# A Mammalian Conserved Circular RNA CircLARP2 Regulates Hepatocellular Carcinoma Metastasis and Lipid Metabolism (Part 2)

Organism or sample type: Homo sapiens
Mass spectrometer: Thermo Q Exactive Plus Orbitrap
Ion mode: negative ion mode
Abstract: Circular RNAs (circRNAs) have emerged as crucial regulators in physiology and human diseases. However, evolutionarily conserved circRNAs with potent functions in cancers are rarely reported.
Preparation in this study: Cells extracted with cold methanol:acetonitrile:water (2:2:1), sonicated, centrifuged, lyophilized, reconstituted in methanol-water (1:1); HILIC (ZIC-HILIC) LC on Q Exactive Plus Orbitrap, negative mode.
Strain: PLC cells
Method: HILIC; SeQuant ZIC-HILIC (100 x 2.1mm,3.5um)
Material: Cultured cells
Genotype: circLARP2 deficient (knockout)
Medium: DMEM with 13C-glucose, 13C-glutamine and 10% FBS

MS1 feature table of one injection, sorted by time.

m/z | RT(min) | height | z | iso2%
322.904 | 0.57 | 1.5e5 | - | -
843.330 | 0.57 | 8.7e5 | 2 | -
850.817 | 0.57 | 8.0e5 | - | -
105.936 | 0.57 | 7.0e5 | - | -
733.361 | 0.57 | 7.0e5 | 2 | -
753.852 | 0.57 | 6.5e5 | - | -
855.833 | 0.57 | 4.8e5 | - | -
706.853 | 0.57 | 4.6e5 | - | -
957.814 | 0.57 | 4.2e5 | - | -
821.840 | 0.57 | 4.1e5 | 1 | -
933.814 | 0.57 | 3.7e5 | - | -
991.809 | 0.57 | 3.7e5 | - | -
965.801 | 0.57 | 3.1e5 | - | -
605.848 | 0.57 | 2.9e5 | - | -
798.806 | 0.57 | 2.7e5 | - | -
784.829 | 0.57 | 2.7e5 | - | -
907.806 | 0.57 | 2.6e5 | - | -
866.793 | 0.57 | 2.4e5 | - | -
664.872 | 0.57 | 2.3e5 | - | -
647.859 | 0.57 | 1.6e5 | - | -
911.316 | 0.58 | 7.6e5 | 2 | -
945.311 | 0.58 | 7.1e5 | 2 | -
986.790 | 0.58 | 6.4e5 | - | -
884.807 | 0.58 | 5.8e5 | - | -
979.302 | 0.58 | 5.6e5 | 2 | -
809.336 | 0.58 | 5.1e5 | - | -
775.341 | 0.58 | 5.1e5 | 2 | -
691.380 | 0.58 | 4.8e5 | - | -
877.323 | 0.58 | 4.2e5 | - | -
829.827 | 0.58 | 3.3e5 | - | -
863.820 | 0.58 | 3.1e5 | - | -
939.795 | 0.58 | 2.7e5 | - | -
622.845 | 0.58 | 2.6e5 | - | -
897.814 | 0.58 | 2.5e5 | - | -
196.947 | 0.58 | 2.0e5 | - | -
938.788 | 0.58 | 1.8e5 | - | -
254.917 | 0.58 | 1.7e5 | - | -
918.804 | 0.58 | 9.1e5 | 1 | -
484.870 | 0.58 | 7.3e5 | - | -
952.796 | 0.58 | 6.7e5 | - | -
